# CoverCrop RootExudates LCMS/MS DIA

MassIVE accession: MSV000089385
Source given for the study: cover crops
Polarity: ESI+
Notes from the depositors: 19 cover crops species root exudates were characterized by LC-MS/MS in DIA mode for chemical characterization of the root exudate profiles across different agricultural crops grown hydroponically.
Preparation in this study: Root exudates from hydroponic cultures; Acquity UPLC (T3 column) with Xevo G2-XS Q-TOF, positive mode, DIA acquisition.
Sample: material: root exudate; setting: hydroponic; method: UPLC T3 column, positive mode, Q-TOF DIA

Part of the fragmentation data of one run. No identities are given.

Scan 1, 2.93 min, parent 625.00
158.097: 999, 143.074: 312, 190.123: 288, 115.055: 244, 84.960: 136
279.094: 135, 96.045: 134, 393.248: 133, 159.101: 129, 333.117: 129
157.090: 123, 201.047: 112, 273.095: 104, 127.073: 102, 91.055: 95
407.190: 78, 142.065: 66, 421.167: 63, 162.091: 63, 138.057: 62
193.050: 61, 551.196: 61

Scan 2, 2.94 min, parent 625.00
158.097: 999, 143.073: 278, 115.055: 217, 190.124: 164, 157.089: 121
279.094: 118, 333.117: 116, 159.100: 113, 84.960: 109, 393.248: 106
201.047: 100, 91.054: 83, 96.045: 82, 127.073: 77, 273.096: 66
142.065: 65, 407.190: 63, 404.207: 53, 139.073: 50, 275.111: 50
144.078: 46, 120.081: 45

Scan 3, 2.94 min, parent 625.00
158.097: 999, 143.074: 290, 115.055: 229, 157.090: 132, 84.960: 118
393.249: 114, 333.117: 108, 201.047: 105, 190.124: 105, 279.093: 104
159.100: 99, 127.073: 85, 142.066: 75, 91.054: 73, 96.045: 66
193.051: 62, 139.074: 56, 407.189: 53, 273.096: 53, 275.111: 49
404.207: 48, 138.056: 46

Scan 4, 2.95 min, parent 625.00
158.097: 999, 143.074: 282, 115.055: 260, 333.117: 154, 279.094: 151
84.960: 149, 157.089: 131, 201.047: 128, 393.249: 122, 159.101: 121
91.055: 109, 127.073: 99, 190.123: 75, 142.065: 73, 275.112: 69
407.190: 69, 273.098: 67, 551.195: 66, 138.056: 63, 139.072: 63
193.050: 62, 356.151: 61

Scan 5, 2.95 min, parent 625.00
158.097: 999, 143.073: 261, 115.054: 257, 84.960: 207, 333.117: 204
279.094: 197, 201.048: 177, 393.247: 166, 127.074: 153, 91.055: 140
157.089: 120, 159.100: 116, 193.052: 112, 356.150: 102, 139.072: 90
281.146: 89, 275.112: 88, 407.191: 85, 551.196: 83, 169.077: 78
213.126: 77, 273.096: 76

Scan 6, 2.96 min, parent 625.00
158.097: 999, 84.960: 749, 333.116: 317, 279.095: 301, 143.074: 265
115.054: 246, 201.048: 244, 127.073: 221, 393.250: 217, 77.039: 202
70.065: 198, 356.151: 198, 86.097: 196, 91.054: 193, 139.074: 160
281.148: 149, 58.066: 148, 551.201: 140, 159.100: 135, 169.078: 129
97.969: 122, 275.110: 122

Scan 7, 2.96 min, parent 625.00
158.097: 999, 333.116: 568, 279.094: 514, 84.960: 430, 201.047: 426
393.248: 372, 356.150: 356, 115.055: 352, 551.196: 349, 143.074: 317
127.074: 312, 275.112: 289, 281.149: 266, 139.073: 240, 169.078: 236
467.210: 235, 91.055: 231, 319.138: 230, 193.051: 208, 479.118: 197
407.190: 193, 213.123: 191

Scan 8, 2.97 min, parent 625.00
158.097: 999, 333.116: 833, 551.196: 715, 279.094: 696, 84.960: 675
201.047: 638, 127.073: 487, 393.248: 472, 115.054: 422, 356.150: 413
467.207: 383, 275.110: 343, 479.118: 338, 319.136: 332, 366.201: 330
281.148: 329, 169.077: 316, 139.073: 312, 143.074: 310, 193.051: 304
91.055: 285, 120.081: 280

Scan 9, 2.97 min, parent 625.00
333.116: 999, 551.195: 988, 158.097: 779, 84.960: 723, 201.048: 704
279.094: 665, 393.247: 584, 366.200: 543, 467.209: 502, 275.111: 453
127.073: 447, 281.148: 444, 115.055: 440, 169.077: 404, 319.137: 368
193.051: 368, 139.073: 343, 120.081: 338, 356.150: 316, 479.174: 302
525.158: 298, 91.055: 298

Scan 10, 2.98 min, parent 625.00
333.116: 999, 551.195: 761, 279.094: 668, 84.960: 574, 201.047: 540
158.097: 520, 281.148: 509, 366.200: 491, 393.249: 455, 169.078: 432
275.111: 422, 467.208: 413, 127.074: 398, 193.052: 370, 319.137: 350
139.073: 301, 138.056: 295, 411.127: 291, 115.055: 287, 317.122: 286
120.081: 281, 177.057: 279

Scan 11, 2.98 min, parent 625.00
333.117: 999, 281.148: 751, 467.209: 670, 279.094: 596, 84.960: 583
201.047: 543, 551.195: 522, 366.200: 487, 169.076: 429, 275.111: 412
393.249: 407, 158.097: 400, 319.138: 379, 127.073: 314, 411.126: 301
138.056: 290, 139.073: 282, 115.054: 272, 345.153: 270, 209.082: 259
193.050: 257, 177.056: 240

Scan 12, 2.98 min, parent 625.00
467.210: 999, 333.116: 944, 281.148: 728, 201.047: 519, 84.960: 517
279.094: 509, 169.077: 446, 275.111: 403, 319.138: 396, 411.127: 388
551.197: 366, 393.249: 353, 366.202: 336, 127.073: 305, 138.056: 300
345.154: 294, 209.083: 293, 193.051: 280, 468.149: 278, 158.097: 272
144.045: 270, 139.073: 253

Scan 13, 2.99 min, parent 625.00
467.209: 999, 333.116: 853, 281.148: 547, 411.126: 445, 279.093: 415
201.047: 383, 319.136: 383, 84.960: 381, 169.077: 357, 275.111: 354
393.248: 316, 366.199: 289, 209.081: 278, 468.150: 274, 167.071: 238
345.153: 236, 138.056: 227, 317.122: 225, 127.073: 209, 551.195: 206
213.124: 205, 139.073: 204

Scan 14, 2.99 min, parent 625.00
333.116: 999, 467.209: 882, 411.128: 576, 319.137: 500, 281.148: 450
84.960: 414, 279.094: 395, 201.048: 380, 275.110: 349, 169.077: 346
393.247: 312, 366.200: 306, 317.122: 279, 468.149: 275, 209.082: 265
127.073: 232, 345.151: 227, 144.045: 227, 138.056: 221, 617.171: 218
167.073: 214, 417.139: 213

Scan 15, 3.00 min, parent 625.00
333.117: 999, 319.137: 610, 467.206: 583, 411.127: 529, 279.094: 486
84.960: 479, 201.048: 433, 393.248: 410, 275.112: 388, 317.121: 309
213.124: 290, 127.074: 280, 139.073: 275, 169.076: 272, 366.201: 271
193.051: 263, 281.148: 258, 345.152: 252, 158.097: 225, 367.149: 209
167.074: 207, 551.195: 206

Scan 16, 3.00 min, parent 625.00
333.116: 999, 319.137: 802, 279.093: 640, 84.960: 536, 201.047: 534
393.248: 463, 317.122: 428, 411.127: 376, 275.111: 371, 127.073: 368
139.074: 341, 213.124: 337, 467.208: 335, 345.154: 288, 261.132: 254
289.126: 251, 305.156: 243, 367.151: 242, 451.216: 242, 136.075: 239
193.049: 237, 169.077: 232

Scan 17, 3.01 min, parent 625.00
319.137: 999, 333.116: 794, 279.095: 582, 201.047: 545, 84.960: 526
393.247: 496, 317.121: 447, 127.074: 425, 139.074: 413, 275.112: 341
305.158: 330, 166.073: 300, 213.124: 293, 345.152: 271, 261.132: 271
367.149: 265, 551.197: 259, 289.126: 256, 136.076: 252, 91.055: 249
147.048: 244, 158.097: 230

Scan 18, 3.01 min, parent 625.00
319.137: 999, 279.094: 559, 333.116: 550, 201.047: 469, 393.248: 463
84.960: 453, 139.073: 402, 317.122: 357, 305.158: 343, 127.073: 293
166.074: 276, 261.132: 249, 193.050: 240, 275.111: 239, 213.124: 232
551.195: 213, 167.077: 205, 345.152: 197, 112.113: 193, 451.214: 193
289.126: 189, 367.147: 184

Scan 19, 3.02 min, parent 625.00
319.137: 999, 393.248: 450, 279.094: 426, 333.116: 408, 317.122: 392
84.960: 387, 201.047: 387, 305.159: 385, 139.073: 381, 127.074: 280
213.124: 237, 261.132: 225, 166.072: 218, 275.115: 213, 193.049: 205
367.149: 194, 451.215: 191, 551.195: 184, 138.056: 166, 167.077: 163
91.055: 162, 116.071: 159

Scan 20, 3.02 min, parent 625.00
319.137: 999, 393.248: 434, 317.121: 431, 279.094: 424, 305.157: 420
201.048: 407, 333.116: 378, 84.960: 366, 139.073: 316, 127.073: 266
261.132: 263, 193.050: 224, 213.124: 221, 551.197: 211, 138.056: 197
367.148: 184, 166.074: 175, 451.215: 161, 238.112: 154, 120.082: 144
112.113: 143, 177.055: 141

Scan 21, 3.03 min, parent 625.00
319.137: 999, 305.158: 534, 317.122: 524, 279.094: 432, 393.247: 409
333.117: 348, 84.960: 346, 201.047: 318, 139.073: 275, 261.131: 256
193.050: 226, 367.148: 212, 127.073: 203, 138.056: 200, 551.194: 200
451.215: 190, 213.124: 188, 320.140: 151, 91.055: 150, 177.056: 147
465.195: 145, 116.071: 143

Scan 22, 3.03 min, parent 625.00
319.137: 999, 305.157: 723, 317.121: 658, 393.248: 468, 84.960: 332
279.094: 311, 201.046: 308, 333.116: 293, 551.196: 271, 127.073: 262
367.149: 252, 261.131: 243, 138.056: 230, 193.050: 203, 213.123: 198
451.216: 190, 139.072: 178, 177.056: 158, 509.130: 134, 91.054: 132
133.029: 129, 465.197: 125

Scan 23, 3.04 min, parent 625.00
319.137: 999, 305.158: 835, 317.121: 657, 393.247: 397, 84.960: 296
279.093: 293, 551.195: 287, 367.149: 281, 261.132: 268, 201.047: 256
193.051: 251, 333.116: 243, 130.051: 211, 127.073: 209, 138.055: 183
451.215: 177, 213.124: 171, 509.128: 156, 139.074: 149, 491.140: 148
133.029: 142, 100.112: 139

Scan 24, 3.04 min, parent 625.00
305.158: 999, 319.137: 962, 317.121: 584, 393.247: 441, 367.149: 332
84.960: 302, 201.048: 292, 279.094: 283, 551.196: 268, 193.050: 245
130.050: 221, 509.128: 218, 261.131: 212, 333.116: 199, 213.125: 188
127.073: 185, 451.215: 181, 138.056: 157, 491.139: 150, 306.162: 144
100.113: 143, 177.055: 138

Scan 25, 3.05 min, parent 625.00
305.158: 999, 319.137: 867, 317.122: 382, 393.248: 355, 367.149: 282
279.093: 232, 130.051: 231, 193.051: 221, 84.960: 209, 261.131: 177
201.046: 176, 509.128: 172, 333.116: 164, 127.073: 151, 306.161: 151
451.215: 145, 100.112: 144, 213.125: 144, 551.197: 144, 177.055: 139
84.045: 137, 77.039: 127

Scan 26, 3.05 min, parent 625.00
305.158: 999, 319.137: 676, 393.248: 279, 317.121: 235, 279.094: 207
367.148: 201, 130.051: 201, 193.051: 186, 84.960: 182, 201.047: 169
261.132: 142, 333.116: 128, 100.112: 127, 77.039: 125, 84.045: 120
127.074: 119, 306.162: 116, 213.124: 111, 212.130: 110, 509.128: 103
451.215: 99, 465.196: 92

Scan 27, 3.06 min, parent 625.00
305.158: 999, 319.137: 548, 393.248: 214, 130.051: 186, 317.122: 158
201.048: 148, 279.093: 143, 84.960: 142, 193.051: 137, 306.161: 131
100.113: 130, 367.149: 125, 261.132: 114, 77.039: 111, 333.117: 111
213.124: 103, 451.216: 99, 84.045: 98, 127.073: 91, 212.129: 87
177.056: 80, 133.029: 76

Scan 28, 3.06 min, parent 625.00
305.158: 999, 319.137: 409, 393.248: 204, 130.050: 164, 279.095: 137
306.162: 132, 201.048: 125, 193.050: 119, 100.113: 118, 317.121: 117
84.960: 113, 333.117: 111, 261.132: 104, 84.045: 97, 213.124: 89
77.039: 89, 127.073: 85, 212.129: 82, 451.216: 78, 367.149: 76
177.055: 65, 133.028: 60

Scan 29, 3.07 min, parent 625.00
305.158: 999, 319.137: 321, 393.247: 144, 130.050: 135, 193.050: 126
279.094: 119, 306.161: 112, 201.047: 108, 100.113: 102, 84.960: 102
333.116: 92, 317.122: 83, 261.131: 80, 77.039: 79, 84.045: 75
213.123: 75, 451.216: 74, 133.029: 66, 127.073: 61, 249.158: 55
358.271: 54, 212.129: 53

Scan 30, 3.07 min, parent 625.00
305.158: 999, 319.137: 285, 393.247: 146, 306.161: 127, 130.050: 121
193.051: 114, 333.116: 107, 279.094: 106, 100.113: 95, 201.048: 91
84.960: 87, 261.132: 80, 77.039: 80, 133.029: 75, 317.121: 74
213.125: 70, 84.045: 68, 127.073: 64, 451.217: 63, 212.129: 61
451.124: 59, 177.056: 51
